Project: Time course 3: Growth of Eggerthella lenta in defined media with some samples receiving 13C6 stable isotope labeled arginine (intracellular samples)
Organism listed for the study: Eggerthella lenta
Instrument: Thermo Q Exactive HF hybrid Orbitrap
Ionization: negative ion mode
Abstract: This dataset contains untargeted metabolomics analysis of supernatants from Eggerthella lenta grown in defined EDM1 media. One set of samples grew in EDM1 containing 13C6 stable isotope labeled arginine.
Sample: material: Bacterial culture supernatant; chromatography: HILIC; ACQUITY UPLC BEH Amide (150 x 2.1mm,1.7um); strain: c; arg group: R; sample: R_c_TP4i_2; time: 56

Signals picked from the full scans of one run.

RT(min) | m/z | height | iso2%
8.26 | 202.9291 | 5.0e4 | -
8.26 | 221.9030 | 2.2e4 | -
8.26 | 271.0162 | 2.1e4 | -
8.26 | 128.0084 | 1.3e4 | -
8.27 | 263.9817 | 3.0e4 | -
8.27 | 326.9667 | 2.8e4 | -
8.27 | 100.9532 | 2.3e4 | -
8.27 | 189.9971 | 2.2e4 | -
8.27 | 171.9106 | 1.8e4 | -
8.27 | 90.9997 | 1.7e4 | -
8.27 | 204.9321 | 1.6e4 | -
8.27 | 143.9157 | 1.4e4 | -
8.27 | 390.0012 | 1.3e4 | -
8.28 | 91.0205 | 4.6e4 | -
8.28 | 285.9635 | 2.9e4 | -
8.28 | 147.9270 | 1.7e4 | -
8.29 | 101.9338 | 1.8e5 | -
8.29 | 111.0201 | 1.6e5 | -
8.29 | 299.9193 | 7.2e4 | -
8.29 | 331.9691 | 3.3e4 | -
8.29 | 171.9470 | 3.3e4 | -
8.29 | 316.9095 | 3.3e4 | -
8.29 | 274.8911 | 2.3e4 | -
8.29 | 192.9116 | 2.0e4 | -
8.29 | 240.8711 | 1.8e4 | -
8.29 | 159.9392 | 1.8e4 | -
8.29 | 178.9033 | 1.8e4 | -
8.29 | 265.9818 | 1.7e4 | -
8.29 | 256.8465 | 1.7e4 | -
8.29 | 142.9818 | 1.7e4 | -
8.29 | 146.9687 | 1.6e4 | -
8.29 | 312.9563 | 1.6e4 | -
8.29 | 137.8919 | 1.4e4 | -
8.29 | 103.0401 | 1.3e4 | -
8.29 | 229.8744 | 1.3e4 | -
8.29 | 183.9344 | 1.3e4 | -
8.30 | 273.8913 | 7.4e4 | -
8.30 | 294.8311 | 2.3e4 | -
8.30 | 172.9580 | 1.7e4 | -
8.30 | 117.0751 | 1.4e4 | -
8.32 | 119.9076 | 2.2e4 | -
8.32 | 353.9511 | 1.7e4 | -
8.32 | 196.9030 | 1.6e4 | -
8.33 | 223.9087 | 6.9e4 | -
8.33 | 349.8675 | 1.5e4 | -
8.33 | 172.8679 | 1.4e4 | -
8.34 | 177.9032 | 9.2e4 | -
8.34 | 148.9702 | 2.5e4 | -
8.34 | 174.8872 | 1.7e4 | -
8.34 | 101.9809 | 1.4e4 | -
8.35 | 129.9758 | 1.3e5 | -
8.35 | 245.1144 | 3.6e4 | -
8.35 | 367.9070 | 1.9e4 | -
8.35 | 219.8456 | 1.8e4 | -
8.35 | 206.9060 | 1.4e4 | -
8.38 | 387.1149 | 8.6e4 | -
8.38 | 404.1050 | 4.7e4 | -
8.38 | 377.0860 | 2.1e4 | -
8.38 | 455.1024 | 1.8e4 | -
8.38 | 341.1094 | 1.3e4 | -
8.40 | 146.9977 | 2.0e4 | -
8.40 | 115.8996 | 1.9e4 | -
8.40 | 275.8801 | 1.7e4 | -
8.40 | 239.9034 | 1.7e4 | -
8.40 | 238.8702 | 1.4e4 | -
8.41 | 326.9036 | 4.8e4 | -
8.41 | 248.9605 | 4.7e4 | -
8.41 | 192.9002 | 2.9e4 | -
8.41 | 121.9440 | 2.6e4 | -
8.41 | 115.9159 | 2.2e4 | -
8.41 | 325.8625 | 1.8e4 | -
8.41 | 148.9188 | 1.6e4 | -
8.41 | 325.0175 | 1.5e4 | -
8.41 | 212.9110 | 1.3e4 | -
8.43 | 129.9758 | 1.7e5 | -
8.43 | 136.8917 | 9.1e4 | -
8.43 | 132.8679 | 6.4e4 | -
8.43 | 258.9161 | 6.0e4 | -
8.43 | 197.9633 | 5.6e4 | -
8.43 | 102.9569 | 4.1e4 | -
8.43 | 229.9011 | 4.0e4 | -
8.43 | 135.8948 | 3.5e4 | -
8.43 | 207.9187 | 3.4e4 | -
8.43 | 180.8997 | 3.4e4 | -
8.43 | 285.9088 | 2.5e4 | -
8.43 | 160.8421 | 2.5e4 | -
8.43 | 91.0001 | 2.0e4 | -
8.43 | 265.8512 | 2.0e4 | -
8.43 | 132.9002 | 1.7e4 | -
8.43 | 184.9763 | 1.6e4 | -
8.43 | 136.9099 | 1.4e4 | -
8.44 | 146.9387 | 1.9e5 | -
8.44 | 214.8800 | 4.0e4 | -
8.44 | 394.8911 | 2.8e4 | -
8.44 | 315.8336 | 2.4e4 | -
8.44 | 316.9480 | 2.2e4 | -
8.44 | 312.8366 | 2.1e4 | -
8.44 | 386.8418 | 1.3e4 | -
8.46 | 200.8591 | 1.5e4 | -
8.46 | 182.8967 | 1.3e4 | -
8.48 | 163.8975 | 8.7e4 | -
8.48 | 119.9470 | 7.3e4 | -
8.48 | 180.9731 | 4.1e4 | -
8.48 | 184.9160 | 3.6e4 | -
8.48 | 165.8945 | 3.4e4 | -
8.48 | 170.8333 | 2.5e4 | -
8.48 | 136.8631 | 2.3e4 | -
8.48 | 115.9164 | 2.1e4 | -
8.48 | 232.9448 | 2.0e4 | -
8.48 | 224.9087 | 2.0e4 | -
8.48 | 170.8710 | 1.8e4 | -
8.48 | 328.9042 | 1.8e4 | -
8.48 | 264.8821 | 1.7e4 | -
8.48 | 159.8869 | 1.5e4 | -
8.48 | 237.8712 | 1.4e4 | -
8.48 | 196.8773 | 1.2e4 | -
8.49 | 213.8800 | 1.9e5 | -
8.49 | 161.9137 | 4.0e4 | -
8.49 | 257.8195 | 3.8e4 | -
8.49 | 153.8686 | 3.1e4 | -
8.49 | 115.9256 | 2.2e4 | -
8.49 | 309.9693 | 2.2e4 | -
8.49 | 260.9164 | 1.7e4 | -
8.49 | 225.8976 | 1.4e4 | -
8.49 | 249.0165 | 1.4e4 | -
8.49 | 147.9630 | 1.3e4 | -
8.50 | 232.0263 | 5.6e4 | -
8.51 | 215.8769 | 7.5e4 | -
8.51 | 115.9238 | 5.0e4 | -
8.51 | 134.8652 | 4.5e4 | -
8.51 | 187.8611 | 3.4e4 | -
8.51 | 199.8512 | 2.9e4 | -
8.51 | 115.9263 | 2.2e4 | -
8.51 | 162.8391 | 1.7e4 | -
8.51 | 155.8657 | 1.7e4 | -
8.51 | 168.8364 | 1.6e4 | -
8.51 | 215.8688 | 1.5e4 | -
8.51 | 267.8483 | 1.4e4 | -
8.53 | 164.9571 | 5.6e4 | -
8.53 | 255.8224 | 3.5e4 | -
8.53 | 196.8949 | 3.1e4 | -
8.53 | 90.9873 | 3.0e4 | -
8.53 | 189.8581 | 1.8e4 | -
8.53 | 216.1104 | 1.6e4 | -
8.53 | 317.8306 | 1.6e4 | -
8.53 | 254.9268 | 1.5e4 | -
8.53 | 243.8995 | 1.4e4 | -
8.53 | 332.8698 | 1.3e4 | -
8.54 | 129.9758 | 1.5e5 | -
8.54 | 145.0619 | 5.7e4 | -
8.54 | 275.9064 | 1.5e4 | -
8.54 | 259.8165 | 1.4e4 | -
8.55 | 91.0203 | 4.7e4 | -
8.55 | 115.9440 | 4.0e4 | -
8.56 | 212.1332 | 1.5e4 | -
8.58 | 231.9953 | 5.1e4 | -
8.59 | 141.9601 | 1.3e5 | -
8.59 | 290.9691 | 1.1e5 | -
8.59 | 105.0193 | 1.1e5 | -
8.59 | 298.9741 | 7.5e4 | -
8.59 | 376.9905 | 7.1e4 | -
8.59 | 118.9269 | 6.6e4 | -
8.59 | 146.0459 | 6.2e4 | -
8.59 | 163.9911 | 5.0e4 | -
8.59 | 231.8707 | 4.1e4 | -
8.59 | 312.9509 | 4.0e4 | -
8.59 | 116.9525 | 3.4e4 | -
8.59 | 389.0144 | 3.1e4 | -
8.59 | 307.9976 | 2.7e4 | -
8.59 | 300.9718 | 2.7e4 | -
8.59 | 191.0196 | 2.4e4 | -
8.59 | 100.9529 | 2.4e4 | -
8.59 | 187.9967 | 2.2e4 | -
8.59 | 184.9635 | 2.1e4 | -
8.59 | 494.0587 | 2.1e4 | -
8.59 | 198.9579 | 2.1e4 | -
8.59 | 411.9828 | 2.0e4 | -
8.59 | 277.9205 | 1.8e4 | -
8.59 | 471.0194 | 1.8e4 | -
8.59 | 274.9743 | 1.8e4 | -
8.59 | 257.0006 | 1.6e4 | -
8.59 | 315.0218 | 1.3e4 | -
8.59 | 187.9469 | 1.3e4 | -
8.60 | 367.0331 | 2.0e5 | -
8.60 | 159.9707 | 1.9e5 | -
8.60 | 209.0780 | 1.8e5 | -
8.60 | 211.9896 | 1.7e5 | -
8.60 | 350.0062 | 1.4e5 | -
8.60 | 262.9977 | 1.3e5 | 18
8.60 | 245.9634 | 1.2e5 | -
8.60 | 105.0324 | 1.1e5 | -
8.60 | 341.9998 | 9.1e4 | -
8.60 | 202.0123 | 7.8e4 | -
8.60 | 216.0674 | 7.4e4 | -
8.60 | 436.0276 | 7.2e4 | -
8.60 | 186.9340 | 6.8e4 | -
8.60 | 242.9690 | 6.7e4 | -
8.60 | 304.0005 | 6.5e4 | -
8.60 | 247.0340 | 6.3e4 | -
8.60 | 149.0455 | 5.9e4 | -
8.60 | 312.9988 | 5.1e4 | -
8.60 | 390.8707 | 4.9e4 | -
8.60 | 297.9664 | 4.7e4 | -
8.60 | 231.9990 | 4.6e4 | -
8.60 | 185.9474 | 4.6e4 | -
8.60 | 193.9314 | 4.5e4 | -
8.60 | 189.9403 | 3.8e4 | -
8.60 | 157.9312 | 3.6e4 | -
8.60 | 370.0405 | 3.2e4 | -
8.60 | 271.9957 | 2.8e4 | -
8.60 | 259.9947 | 2.8e4 | -
8.60 | 143.9520 | 2.6e4 | -
8.60 | 330.9851 | 2.6e4 | -
8.60 | 438.0282 | 2.5e4 | -
8.60 | 409.0435 | 2.5e4 | -
8.60 | 290.0372 | 2.4e4 | -
8.60 | 307.0076 | 2.3e4 | -
8.60 | 466.0649 | 2.2e4 | -
8.60 | 457.0018 | 2.1e4 | -
8.60 | 114.9493 | 2.0e4 | -
8.60 | 278.0009 | 2.0e4 | -
8.60 | 299.9635 | 1.9e4 | -
8.60 | 85.9995 | 1.9e4 | -
8.60 | 232.0571 | 1.8e4 | -
8.60 | 212.9895 | 1.8e4 | -
8.60 | 195.9284 | 1.6e4 | -
8.60 | 257.9951 | 1.6e4 | -
8.60 | 117.0215 | 1.6e4 | -
8.60 | 187.8948 | 1.5e4 | -
8.60 | 293.0305 | 1.4e4 | -
8.60 | 504.0154 | 1.4e4 | -
8.60 | 419.0067 | 1.3e4 | -
8.60 | 428.9618 | 1.3e4 | -
8.60 | 222.0444 | 1.3e4 | -
8.61 | 135.0299 | 2.0e5 | -
8.61 | 103.7373 | 4.0e4 | -
8.61 | 179.0562 | 3.4e4 | -
8.61 | 116.9310 | 2.8e4 | -
8.61 | 142.9441 | 2.5e4 | -
8.61 | 258.0808 | 2.1e4 | -
8.61 | 201.9656 | 1.5e4 | -
8.62 | 223.9943 | 1.2e5 | -
8.62 | 161.9940 | 1.1e5 | -
8.62 | 426.0723 | 2.6e4 | -
8.62 | 323.0382 | 2.5e4 | -
8.62 | 246.9617 | 2.4e4 | -
8.62 | 359.9679 | 2.3e4 | -
8.62 | 165.0194 | 1.8e4 | -
8.62 | 291.9709 | 1.4e4 | -
8.63 | 233.9301 | 1.4e5 | -
8.63 | 240.0103 | 1.0e5 | -
8.63 | 243.9531 | 6.5e4 | -
8.63 | 291.9820 | 4.3e4 | -
8.63 | 203.9368 | 3.4e4 | -
8.63 | 258.9792 | 2.9e4 | -
8.63 | 362.8757 | 2.4e4 | -
8.63 | 229.9082 | 2.0e4 | -
8.63 | 360.9745 | 2.0e4 | -
8.63 | 206.0671 | 1.7e4 | -
8.63 | 325.9932 | 1.5e4 | -
8.63 | 116.0123 | 1.4e4 | -
8.64 | 249.9424 | 2.1e4 | -
8.66 | 221.9030 | 2.0e4 | -
8.66 | 298.9407 | 1.7e4 | -
8.66 | 204.9321 | 1.4e4 | -
8.67 | 248.9220 | 1.3e5 | -
8.67 | 316.9095 | 2.8e4 | -
8.67 | 249.9659 | 2.1e4 | -
8.67 | 192.9115 | 1.7e4 | -
8.67 | 251.9661 | 1.6e4 | -
8.67 | 245.0758 | 1.4e4 | -
8.67 | 203.0287 | 1.4e4 | -
8.68 | 317.9531 | 2.2e4 | -
8.68 | 146.9996 | 2.0e4 | -
8.68 | 220.0077 | 1.4e4 | -
8.69 | 271.9479 | 2.1e4 | -
8.69 | 186.0385 | 1.5e4 | -
8.71 | 231.0236 | 1.7e4 | -
8.71 | 236.0154 | 1.6e4 | -
8.71 | 146.9278 | 1.6e4 | -
8.71 | 273.0705 | 1.4e4 | -
8.71 | 339.9353 | 1.3e4 | -
8.71 | 257.8568 | 1.3e4 | -
8.72 | 214.0335 | 2.5e4 | -
8.72 | 274.8912 | 1.6e4 | -
8.72 | 245.9708 | 1.5e4 | -
8.72 | 168.0280 | 1.3e4 | -
8.73 | 61.9797 | 2.2e4 | -
8.76 | 223.9087 | 6.9e4 | -
8.76 | 96.9602 | 5.5e4 | -
8.76 | 301.1131 | 3.7e4 | -
8.76 | 231.9955 | 3.2e4 | -
8.76 | 117.9252 | 2.2e4 | -
8.76 | 159.9392 | 2.0e4 | -
8.76 | 175.9247 | 1.7e4 | -
8.76 | 143.9156 | 1.5e4 | -
8.76 | 217.9525 | 1.5e4 | -
8.77 | 349.1845 | 1.9e5 | -
8.77 | 371.1664 | 1.2e5 | -
8.77 | 274.0139 | 1.0e5 | -
8.77 | 259.0661 | 1.0e5 | -
8.77 | 272.0655 | 7.8e4 | -
8.77 | 212.0133 | 7.4e4 | -
8.77 | 294.0475 | 7.2e4 | -
8.77 | 361.0223 | 6.5e4 | -
8.77 | 210.0652 | 6.5e4 | -
8.77 | 320.0188 | 4.6e4 | 37
8.77 | 232.0471 | 4.5e4 | -
8.77 | 202.9291 | 4.0e4 | -
8.77 | 449.1092 | 3.9e4 | -
8.77 | 180.1086 | 3.9e4 | -
8.77 | 212.0634 | 3.7e4 | -
8.77 | 314.0066 | 3.7e4 | -
8.77 | 231.8662 | 3.5e4 | -
8.77 | 257.0112 | 3.0e4 | -
8.77 | 230.0240 | 2.7e4 | -
8.77 | 388.0065 | 2.6e4 | -
8.77 | 175.0855 | 2.5e4 | -
8.77 | 171.9107 | 2.4e4 | -
8.77 | 378.0507 | 2.3e4 | -
8.77 | 124.9550 | 1.7e4 | -
8.77 | 190.8885 | 1.7e4 | -
8.77 | 116.9959 | 1.5e4 | -
8.77 | 300.0351 | 1.5e4 | -
8.77 | 142.9443 | 1.5e4 | -
8.77 | 234.0443 | 1.4e4 | -
8.77 | 95.9762 | 1.4e4 | -
8.77 | 381.9940 | 1.3e4 | -
8.77 | 393.9728 | 1.2e4 | -
8.78 | 163.8975 | 8.0e4 | -
8.78 | 310.0636 | 7.2e4 | -
8.78 | 147.9270 | 1.9e4 | -
8.78 | 362.0354 | 1.9e4 | -
8.78 | 327.0539 | 1.5e4 | -
8.78 | 148.9188 | 1.4e4 | -
8.79 | 118.9242 | 5.4e4 | -
8.79 | 273.8913 | 5.3e4 | -
8.79 | 355.0281 | 4.6e4 | -
8.79 | 171.9471 | 2.4e4 | -
8.79 | 144.8909 | 1.9e4 | -
8.79 | 112.9641 | 1.6e4 | -
8.79 | 101.9809 | 1.5e4 | -
8.79 | 231.9931 | 1.5e4 | -
8.79 | 234.8724 | 1.3e4 | -
8.81 | 177.9032 | 8.3e4 | -
8.81 | 140.9862 | 3.1e4 | -
8.81 | 199.8512 | 2.7e4 | -
8.81 | 285.9089 | 2.0e4 | -
8.81 | 240.8711 | 1.4e4 | -
8.81 | 225.8975 | 1.2e4 | -
8.82 | 213.8800 | 1.9e5 | -
8.82 | 115.9430 | 4.1e4 | -
8.82 | 335.8915 | 2.7e4 | -
8.82 | 146.9231 | 2.0e4 | -
8.82 | 178.9033 | 1.7e4 | -
8.83 | 115.9251 | 2.3e4 | -
8.83 | 144.9300 | 1.3e4 | -
8.84 | 207.9313 | 2.7e4 | -
8.84 | 119.9075 | 2.1e4 | -
8.84 | 145.9269 | 1.7e4 | -
8.84 | 256.8466 | 1.7e4 | -
8.84 | 189.8581 | 1.6e4 | -
8.84 | 147.9630 | 1.5e4 | -
8.84 | 156.0304 | 1.5e4 | -
8.84 | 146.9725 | 1.4e4 | -
8.86 | 136.8917 | 9.2e4 | -
8.86 | 197.9633 | 6.0e4 | -
8.86 | 229.9012 | 3.8e4 | -
8.86 | 135.8948 | 3.8e4 | -
8.86 | 146.9327 | 2.5e4 | -
8.86 | 224.9088 | 1.6e4 | -
8.86 | 197.8901 | 1.4e4 | -
8.87 | 215.8769 | 7.0e4 | -
8.87 | 258.9161 | 5.4e4 | -
8.87 | 315.8337 | 2.1e4 | -
8.87 | 312.8366 | 1.4e4 | -
8.87 | 215.8687 | 1.3e4 | -
8.88 | 132.8679 | 6.2e4 | -
8.88 | 214.8799 | 4.0e4 | -
8.88 | 180.9732 | 3.6e4 | -
8.88 | 165.8945 | 2.6e4 | -
8.88 | 394.8910 | 2.5e4 | -
8.88 | 294.8312 | 2.1e4 | -
8.88 | 100.9354 | 1.8e4 | -
8.88 | 168.8364 | 1.8e4 | -
8.88 | 165.0226 | 1.4e4 | -
8.88 | 325.8626 | 1.4e4 | -
8.88 | 128.0376 | 1.3e4 | -
8.89 | 89.0245 | 1.8e5 | -
8.89 | 129.9758 | 1.7e5 | -
8.89 | 119.9470 | 8.1e4 | -
8.89 | 160.9356 | 6.0e4 | -
8.89 | 192.9289 | 5.5e4 | -
8.89 | 102.9569 | 4.4e4 | -
8.89 | 180.8997 | 3.2e4 | -
8.89 | 192.9002 | 2.3e4 | -
8.89 | 316.9481 | 2.3e4 | -
8.89 | 115.9255 | 2.0e4 | -
8.89 | 328.9042 | 1.6e4 | -
8.89 | 104.9539 | 1.5e4 | -
